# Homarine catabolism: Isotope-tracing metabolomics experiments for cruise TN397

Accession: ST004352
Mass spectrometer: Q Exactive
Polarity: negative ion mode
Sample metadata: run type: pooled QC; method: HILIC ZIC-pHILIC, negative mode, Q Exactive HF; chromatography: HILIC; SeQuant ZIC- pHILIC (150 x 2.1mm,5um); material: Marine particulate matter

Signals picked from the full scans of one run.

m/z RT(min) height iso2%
214.0808 20.42 8.1e4 -
200.0574 20.44 6.4e4 -
99.0076 20.44 6.0e4 -
80.9157 20.47 2.1e5 -
78.9177 20.47 1.8e5 -
85.0396 20.47 6.3e4 -
140.0456 20.49 2.1e5 -
110.0430 20.49 1.5e5 -
117.0199 20.49 1.1e5 -
160.0621 20.49 1.1e5 -
149.0348 20.49 7.3e4 -
165.0408 20.49 7.2e4 -
102.0186 20.49 6.4e4 -
168.0408 20.49 5.9e4 -
147.0556 20.49 5.5e4 -
125.0711 20.49 5.1e4 -
108.0323 20.49 5.1e4 -
132.0387 20.49 4.5e4 -
181.0727 20.49 4.2e4 -
164.0458 20.50 1.7e5 -
172.0622 20.50 1.7e5 -
134.9809 20.50 1.5e5 -
177.0412 20.50 6.1e4 -
102.0549 20.50 5.2e4 -
139.0616 20.50 4.5e4 -
141.0661 20.52 4.5e4 -
118.0037 20.52 4.3e4 -
94.0287 20.53 2.0e5 -
61.0270 20.53 8.8e4 -
192.0775 20.53 5.4e4 -
99.0553 20.53 4.7e4 -
123.0302 20.55 4.9e4 -
133.0398 20.56 1.8e5 -
169.0513 20.56 6.0e4 -
92.0130 20.56 5.9e4 -
127.0140 20.56 4.3e4 -
61.0173 20.58 3.4e5 -
61.1153 20.58 2.2e5 -
208.9495 20.59 4.8e4 -
99.0077 20.61 4.2e4 -
272.9244 20.63 4.6e4 -
61.0089 20.66 9.2e4 -
102.9876 20.67 5.1e4 -
99.0553 20.67 4.9e4 -
94.0368 20.67 4.7e4 -
125.0711 20.69 5.8e4 -
99.0440 20.69 4.4e4 -
214.0806 20.70 8.1e4 -
103.0390 20.72 4.7e4 -
147.0556 20.75 4.4e4 -
98.9548 20.78 8.9e4 -
230.1047 20.78 5.5e4 -
249.9703 20.78 5.5e4 -
200.0574 20.78 5.4e4 -
92.9588 20.78 5.3e4 -
123.0384 20.78 5.3e4 -
164.0652 20.78 5.2e4 -
113.0234 20.78 4.5e4 -
211.9120 20.78 4.3e4 -
117.0199 20.80 1.4e5 -
150.0300 20.80 1.2e5 -
84.0273 20.80 1.1e5 -
61.0086 20.80 9.4e4 -
132.0194 20.80 7.2e4 -
155.0355 20.80 6.5e4 -
141.0660 20.80 5.7e4 -
176.0824 20.80 5.7e4 -
112.0506 20.80 5.7e4 -
148.0620 20.80 5.0e4 -
129.0911 20.81 1.8e5 -
272.9244 20.81 6.3e4 -
61.0027 20.83 2.0e5 -
180.0772 20.83 5.4e4 -
78.9177 20.84 1.6e5 -
94.0035 20.84 1.2e5 -
118.0037 20.84 4.8e4 -
61.9982 20.86 8.4e4 -
207.9530 20.86 5.7e4 -
61.0087 20.89 9.7e4 -
76.9902 20.94 3.2e5 -
114.0550 20.94 4.4e4 -
227.0575 20.94 4.3e4 -
162.0778 20.95 7.0e4 -
102.9876 20.95 4.5e4 -
193.0727 20.97 1.2e5 -
80.0242 20.97 6.8e4 -
119.0353 20.97 5.8e4 -
182.0564 20.97 5.1e4 -
143.0705 20.97 5.0e4 -
168.0409 20.97 4.6e4 -
109.9410 20.98 7.4e4 -
83.9930 20.98 4.8e4 -
102.0186 21.00 5.4e4 -
76.9868 21.01 4.3e5 -
92.0130 21.01 4.6e4 -
112.9845 21.01 4.5e4 -
76.9901 21.03 3.0e5 -
113.0346 21.03 2.7e5 -
92.0324 21.03 1.1e5 -
96.0444 21.03 5.8e4 -
153.0296 21.03 5.6e4 -
99.0076 21.05 4.5e4 -
112.0030 21.09 4.6e4 -
199.1700 21.09 4.6e4 -
61.0175 21.11 2.3e5 -
139.0504 21.11 1.6e5 -
115.0503 21.11 7.9e4 -
174.0779 21.11 7.6e4 -
283.2644 21.11 5.3e4 -
96.0318 21.11 4.7e4 -
132.9833 21.12 4.4e5 -
175.0619 21.12 3.4e5 -
89.0133 21.12 2.2e5 -
160.0508 21.12 2.1e5 -
135.0554 21.12 1.7e5 -
120.0193 21.12 1.5e5 -
161.0826 21.12 1.1e5 -
142.0402 21.12 8.5e4 -
180.0773 21.12 7.7e4 -
135.0191 21.12 7.6e4 -
196.0625 21.12 6.9e4 -
176.0823 21.12 6.6e4 -
148.0620 21.12 6.3e4 -
147.0555 21.12 5.6e4 -
99.0553 21.12 5.2e4 -
132.0386 21.12 4.6e4 -
61.1153 21.14 2.0e5 -
137.0460 21.14 1.2e5 -
112.0393 21.14 1.0e5 -
201.0779 21.14 1.0e5 -
157.0113 21.14 7.2e4 -
169.0512 21.14 6.1e4 -
185.0463 21.14 5.4e4 -
202.0730 21.15 1.4e5 -
179.0568 21.15 1.1e5 -
147.0303 21.15 1.0e5 -
188.0573 21.15 8.9e4 -
185.0826 21.15 8.1e4 -
149.0542 21.15 7.9e4 -
123.0302 21.15 7.5e4 -
92.0130 21.15 6.4e4 -
122.0713 21.15 5.8e4 -
199.0621 21.15 5.5e4 -
203.0571 21.15 4.8e4 -
211.0734 21.15 4.4e4 -
160.0702 21.15 4.4e4 -
110.0368 21.15 4.3e4 -
198.0781 21.17 1.3e5 -
94.0400 21.17 8.2e4 -
203.0934 21.17 6.0e4 -
131.0434 21.17 5.2e4 -
103.0291 21.17 4.4e4 -
207.0883 21.18 4.4e4 -
126.0186 21.18 4.3e4 -
155.0355 21.20 5.8e4 -
93.0193 21.20 5.6e4 -
144.0195 21.20 4.8e4 -
227.0575 21.20 4.3e4 -
61.0039 21.22 7.3e4 -
158.0545 21.23 4.8e4 -
61.0087 21.26 1.1e5 -
190.9180 21.26 4.5e4 -
113.0233 21.26 4.3e4 -
61.0010 21.28 4.2e5 -
116.0787 21.29 4.4e4 -
112.9845 21.29 4.2e4 -
61.0087 21.31 1.3e5 -
61.0042 21.31 7.6e4 -
61.0430 21.31 5.1e4 -
199.0621 21.31 4.4e4 -
61.0270 21.32 8.3e4 -
93.0276 21.32 5.6e4 -
214.0807 21.34 8.1e4 -
139.0616 21.34 4.8e4 -
88.0029 21.36 1.3e5 -
66.0166 21.36 4.7e4 -
96.0273 21.39 4.3e4 -
124.0144 21.40 5.8e4 -
167.0568 21.40 5.0e4 -
255.0999 21.40 4.4e4 -
152.0457 21.42 1.7e5 -
192.0773 21.42 6.0e4 -
176.0573 21.42 5.7e4 -
61.0039 21.42 5.1e4 -
218.0680 21.42 4.7e4 -
130.0401 21.43 4.4e5 -
149.0460 21.43 2.6e5 -
94.0287 21.43 2.2e5 -
144.0558 21.43 1.8e5 -
187.0620 21.43 1.8e5 -
134.0714 21.43 1.4e5 -
158.0464 21.43 9.7e4 -
119.0604 21.43 8.3e4 -
117.0448 21.43 6.9e4 -
150.9586 21.43 6.8e4 -
169.0513 21.43 6.4e4 -
211.0734 21.43 5.8e4 -
121.0590 21.43 4.9e4 -
137.0710 21.43 4.5e4 -
164.0651 21.45 5.8e4 -
61.0175 21.46 3.4e5 -
61.0361 21.46 1.0e5 -
96.0444 21.49 4.9e4 -
92.9588 21.49 4.2e4 -
183.0671 21.53 7.2e4 -
68.0242 21.53 6.0e4 -
122.0237 21.53 5.2e4 -
168.0408 21.53 5.0e4 -
126.0186 21.53 4.9e4 -
178.0728 21.53 4.6e4 -
139.0616 21.53 4.3e4 -
61.1153 21.54 1.9e5 -
196.0625 21.54 5.2e4 -
61.0087 21.56 1.4e5 -
135.0384 21.56 4.3e4 -
132.9833 21.57 4.4e5 -
76.0028 21.57 1.7e5 -
61.0268 21.57 8.2e4 -
80.0242 21.57 6.6e4 -
61.2216 21.57 4.5e4 -
181.0726 21.60 4.9e4 -
93.0195 21.60 4.7e4 -
155.0355 21.60 4.6e4 -
125.0710 21.60 4.6e4 -
61.0174 21.62 3.3e5 -
161.0461 21.62 2.2e5 -
67.0289 21.62 2.0e5 -
158.0352 21.62 7.9e4 -
199.0620 21.62 5.9e4 -
167.0568 21.62 5.8e4 -
172.0509 21.62 5.8e4 -
83.0320 21.62 5.7e4 -
92.0130 21.62 5.7e4 -
203.0570 21.62 5.5e4 -
99.0553 21.62 4.9e4 -
108.0386 21.64 9.5e4 -
153.0298 21.64 6.3e4 -
93.0276 21.64 5.8e4 -
182.0565 21.64 4.2e4 -
97.0284 21.65 4.3e4 -
203.0934 21.67 7.4e4 -
83.9930 21.67 6.1e4 -
214.0808 21.68 8.9e4 -
124.0392 21.68 4.3e4 -
61.0032 21.70 1.1e5 -
61.0368 21.70 5.0e4 -
207.0883 21.70 4.9e4 -
114.0550 21.70 4.2e4 -
118.0400 21.71 3.7e5 -
76.9902 21.71 3.2e5 -
92.0494 21.71 1.7e5 -
96.0556 21.71 1.6e5 -
61.0269 21.71 8.1e4 -
146.0544 21.71 7.2e4 -
200.0574 21.71 6.2e4 -
168.0771 21.71 5.0e4 -
272.9243 21.71 4.8e4 -
69.0163 21.71 4.7e4 -
112.0505 21.71 4.7e4 -
158.0716 21.73 7.0e4 -
99.0076 21.73 5.8e4 -
147.0556 21.73 5.4e4 -
61.0088 21.74 1.4e5 -
61.0043 21.78 6.8e4 -
214.0802 21.81 7.6e4 -
220.0837 21.82 4.6e4 -
112.0142 21.82 4.4e4 -
124.0395 21.85 4.8e4 -
61.0273 21.88 1.1e5 -
283.2644 21.88 4.8e4 -
61.0173 21.92 3.5e5 -
99.0440 21.95 4.6e4 -
243.0999 21.96 5.1e4 -
203.0933 21.98 7.6e4 -
200.0938 21.98 7.4e4 -
123.0383 21.98 7.0e4 -
174.0779 21.98 6.5e4 -
169.0513 21.98 5.9e4 -
88.0393 21.98 5.0e4 -
61.1152 21.99 2.1e5 -
214.0809 21.99 8.2e4 -
158.0352 21.99 6.6e4 -
203.0571 21.99 4.2e4 -
256.9465 22.01 4.9e4 -
205.1594 22.01 4.5e4 -
103.0390 22.02 5.5e4 -
182.0466 22.02 4.5e4 -
93.0194 22.02 4.4e4 -
121.0591 22.02 4.4e4 -
143.0354 22.04 5.7e4 -
80.0242 22.04 4.9e4 -
138.0187 22.06 1.1e5 -
272.9244 22.06 4.4e4 -
190.9180 22.06 4.2e4 -
61.0087 22.07 1.5e5 -
92.9588 22.09 4.3e4 -
112.0142 22.10 5.2e4 -
61.0367 22.10 5.2e4 -
188.9538 22.10 4.7e4 -
68.0242 22.12 6.0e4 -
126.0663 22.12 5.0e4 -
96.0192 22.15 7.8e4 -
196.0624 22.15 6.6e4 -
162.0301 22.15 6.5e4 -
127.0139 22.15 5.5e4 -
125.0711 22.15 5.0e4 -
168.0772 22.16 5.5e4 -
61.0087 22.18 1.5e5 -
210.0782 22.20 6.9e4 -
61.0431 22.20 5.5e4 -
61.0017 22.21 2.1e5 -
115.0040 22.21 4.3e4 -
138.0299 22.24 1.2e5 -
188.0573 22.24 9.1e4 -
146.0544 22.24 7.6e4 -
119.0353 22.24 7.5e4 -
135.0384 22.24 4.3e4 -
249.9703 22.26 4.7e4 -
148.0620 22.27 4.8e4 -
61.2216 22.27 4.6e4 -
115.0390 22.29 1.8e5 -
173.0462 22.29 1.4e5 -
114.0550 22.29 5.0e4 -
147.0667 22.30 2.6e5 -
191.0569 22.30 8.8e4 -
93.0276 22.30 6.0e4 -
84.0443 22.30 5.6e4 -
230.1047 22.30 5.4e4 -
226.0735 22.30 4.4e4 -
113.0345 22.32 2.2e5 -
138.0663 22.32 2.2e5 -
92.0324 22.32 1.1e5 -
100.0029 22.32 9.8e4 -
124.0587 22.32 4.7e4 -
96.0556 22.34 1.6e5 -
61.0359 22.34 1.1e5 -
178.0616 22.34 1.1e5 -
176.0824 22.34 5.2e4 -
125.0711 22.34 4.8e4 -
61.1153 22.35 2.4e5 -
180.0773 22.35 6.7e4 -
217.0727 22.35 6.1e4 -
109.9410 22.35 5.5e4 -
66.0166 22.35 4.7e4 -
176.0653 22.35 4.5e4 -
119.0434 22.35 4.4e4 -
126.0187 22.35 4.4e4 -
143.0705 22.37 4.7e4 -
96.9590 22.40 3.9e5 -
73.0157 22.40 2.2e5 -
135.0554 22.40 1.5e5 -
117.0198 22.40 1.3e5 -
119.0604 22.40 9.5e4 -
200.0573 22.40 8.3e4 -
123.0302 22.40 7.2e4 -
118.0037 22.40 6.2e4 -
108.0444 22.40 5.9e4 -
167.0455 22.40 5.6e4 -
109.0033 22.40 5.1e4 -
144.0195 22.40 4.9e4 -
112.9845 22.40 4.8e4 -
194.0566 22.40 4.7e4 -
93.0192 22.40 4.7e4 -
83.9930 22.40 4.7e4 -
185.0463 22.40 4.2e4 -
130.0401 22.41 4.7e5 -
119.0240 22.41 2.5e5 -
189.0777 22.41 2.4e5 -
116.0244 22.41 2.4e5 -
133.0397 22.41 2.0e5 -
144.0558 22.41 1.7e5 -
138.0300 22.41 1.6e5 -
135.0303 22.41 1.2e5 -
156.0559 22.41 7.4e4 -
183.0671 22.41 5.9e4 -
243.0998 22.41 5.7e4 -
92.0130 22.41 5.5e4 -
147.0556 22.41 5.2e4 -
149.0541 22.43 7.3e4 -
225.0891 22.43 7.1e4 -
93.0447 22.43 6.3e4 -
232.0840 22.43 5.0e4 -
76.9902 22.46 3.1e5 -
88.0029 22.46 1.4e5 -
214.0803 22.46 7.5e4 -
69.0163 22.46 5.4e4 -
112.0029 22.46 4.6e4 -
190.0617 22.46 4.5e4 -
116.0788 22.46 4.2e4 -
143.0354 22.48 7.3e4 -
146.0463 22.48 4.4e4 -
137.0541 22.49 8.7e4 -
214.0807 22.49 7.3e4 -
188.9539 22.49 4.5e4 -
61.0014 22.51 2.6e5 -
203.0570 22.52 4.4e4 -
115.0058 22.57 5.6e4 -
132.0193 22.60 8.2e4 -
190.0617 22.60 4.7e4 -
61.1153 22.62 2.1e5 -
